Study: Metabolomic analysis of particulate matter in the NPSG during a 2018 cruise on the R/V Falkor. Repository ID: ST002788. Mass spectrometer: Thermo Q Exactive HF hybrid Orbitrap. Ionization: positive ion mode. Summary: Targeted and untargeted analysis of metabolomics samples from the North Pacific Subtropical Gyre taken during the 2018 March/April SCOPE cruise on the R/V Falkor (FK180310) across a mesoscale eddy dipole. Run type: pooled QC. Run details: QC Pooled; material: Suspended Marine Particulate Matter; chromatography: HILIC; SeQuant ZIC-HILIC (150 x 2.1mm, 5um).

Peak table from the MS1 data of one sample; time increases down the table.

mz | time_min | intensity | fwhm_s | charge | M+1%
153.102 | 18.14 | 5.0e4 | 29 | - | -
95.049 | 18.16 | 7.7e4 | 5 | - | -
152.036 | 18.22 | 1.2e5 | 302 | - | -
160.013 | 18.22 | 6.9e4 | 211 | - | -
154.005 | 18.22 | 4.6e4 | 24 | - | -
173.993 | 18.25 | 1.0e5 | 249 | - | -
158.015 | 18.28 | 2.1e5 | 319 | - | -
95.049 | 18.28 | 6.8e4 | 10 | - | -
374.218 | 18.28 | 5.0e4 | 12 | - | -
142.055 | 18.29 | 2.0e5 | 370 | - | -
240.998 | 18.29 | 1.3e5 | 344 | - | -
171.960 | 18.29 | 1.0e5 | 339 | - | -
172.097 | 18.31 | 4.4e4 | 34 | - | -
157.029 | 18.32 | 1.6e5 | 379 | - | -
222.058 | 18.34 | 9.7e4 | 259 | - | -
98.995 | 18.34 | 8.0e4 | 369 | - | -
94.546 | 18.42 | 2.9e5 | 41 | - | -
95.050 | 18.42 | 6.6e4 | 8 | - | -
352.981 | 18.46 | 4.7e4 | 157 | - | -
95.049 | 18.48 | 6.6e4 | 4 | - | -
141.014 | 18.49 | 5.3e4 | 74 | - | -
199.133 | 18.51 | 4.5e4 | 50 | - | -
131.082 | 18.54 | 4.0e5 | 5 | - | -
109.076 | 18.54 | 3.9e5 | 4 | - | -
99.056 | 18.54 | 3.5e5 | 4 | - | -
95.061 | 18.54 | 3.2e5 | 4 | - | -
127.087 | 18.54 | 3.2e5 | 4 | - | -
126.066 | 18.54 | 2.8e5 | 4 | - | -
85.077 | 18.54 | 2.7e5 | 5 | - | -
244.935 | 18.54 | 2.6e5 | 6 | - | -
89.072 | 18.54 | 2.5e5 | 4 | - | -
73.077 | 18.54 | 2.3e5 | 3 | - | -
102.067 | 18.54 | 2.3e5 | 4 | - | -
181.170 | 18.54 | 2.2e5 | 14 | - | -
117.103 | 18.54 | 1.9e5 | 8 | - | -
152.082 | 18.54 | 1.9e5 | 4 | - | -
122.970 | 18.54 | 1.6e5 | 6 | - | -
220.920 | 18.54 | 1.4e5 | 5 | - | -
136.087 | 18.54 | 1.3e5 | 6 | - | -
139.087 | 18.54 | 1.3e5 | 4 | - | -
266.223 | 18.54 | 1.2e5 | 4 | - | -
274.274 | 18.54 | 1.2e5 | 5 | - | -
138.066 | 18.54 | 1.0e5 | 6 | - | -
165.114 | 18.54 | 9.8e4 | 5 | - | -
411.990 | 18.54 | 7.5e4 | 51 | - | -
153.102 | 18.54 | 6.5e4 | 16 | - | -
95.049 | 18.54 | 6.0e4 | 13 | - | -
222.149 | 18.54 | 4.5e4 | 9 | - | -
154.005 | 18.58 | 4.5e4 | 72 | - | -
144.052 | 18.58 | 4.3e4 | 67 | - | -
111.081 | 18.63 | 3.7e5 | 102 | - | -
127.112 | 18.63 | 4.3e4 | 16 | - | -
201.039 | 18.67 | 2.0e5 | 351 | - | -
130.967 | 18.69 | 9.0e4 | 317 | - | -
183.078 | 18.70 | 5.2e4 | 108 | - | -
60.058 | 18.70 | 4.6e4 | 50 | - | -
140.021 | 18.72 | 2.5e5 | 375 | - | -
169.046 | 18.72 | 7.7e4 | 222 | - | -
143.055 | 18.77 | 7.5e4 | 151 | - | -
95.050 | 18.78 | 7.0e4 | 16 | - | -
309.041 | 18.80 | 1.4e5 | 60 | - | -
112.062 | 18.81 | 4.6e4 | 37 | - | -
98.069 | 18.81 | 4.3e4 | 31 | - | -
182.024 | 18.84 | 1.8e5 | 380 | - | -
367.094 | 18.84 | 1.4e5 | 50 | - | -
102.022 | 18.86 | 1.9e5 | 298 | - | -
224.037 | 18.86 | 5.6e4 | 116 | - | -
184.057 | 18.90 | 6.3e4 | 96 | - | -
302.160 | 18.90 | 4.5e4 | 64 | - | -
94.546 | 18.92 | 3.3e5 | 36 | - | -
84.012 | 18.92 | 2.2e5 | 368 | - | -
212.986 | 18.92 | 8.4e4 | 350 | - | -
95.050 | 18.93 | 6.6e4 | 13 | - | -
116.002 | 18.96 | 2.5e5 | 352 | - | -
95.546 | 18.98 | 5.1e4 | 19 | - | -
212.939 | 19.07 | 4.3e4 | 64 | - | -
239.985 | 19.08 | 1.1e5 | 207 | - | -
95.050 | 19.08 | 7.5e4 | 19 | - | -
128.020 | 19.08 | 5.2e4 | 125 | - | -
246.134 | 19.08 | 4.4e4 | 27 | - | -
151.148 | 19.08 | 4.4e4 | 39 | - | -
125.987 | 19.12 | 6.0e4 | 199 | - | -
320.171 | 19.13 | 4.5e4 | 42 | - | -
238.988 | 19.18 | 1.0e5 | 241 | - | -
184.075 | 19.18 | 6.6e4 | 282 | - | -
237.988 | 19.19 | 2.4e5 | 241 | - | -
126.041 | 19.19 | 1.9e5 | 370 | - | -
167.013 | 19.19 | 1.9e5 | 243 | - | -
253.965 | 19.19 | 9.7e4 | 175 | - | -
198.149 | 19.19 | 4.3e4 | 94 | - | -
101.026 | 19.21 | 1.6e5 | 270 | - | -
238.951 | 19.21 | 5.2e4 | 40 | - | -
153.033 | 19.27 | 1.5e5 | 356 | - | -
140.016 | 19.27 | 4.4e4 | 17 | - | -
110.009 | 19.33 | 4.7e4 | 150 | - | -
95.049 | 19.47 | 6.1e4 | 5 | - | -
94.546 | 19.50 | 2.8e5 | 57 | - | -
237.954 | 19.56 | 4.6e4 | 66 | - | -
95.050 | 19.57 | 6.0e4 | 11 | - | -
302.925 | 19.59 | 7.7e4 | 48 | - | -
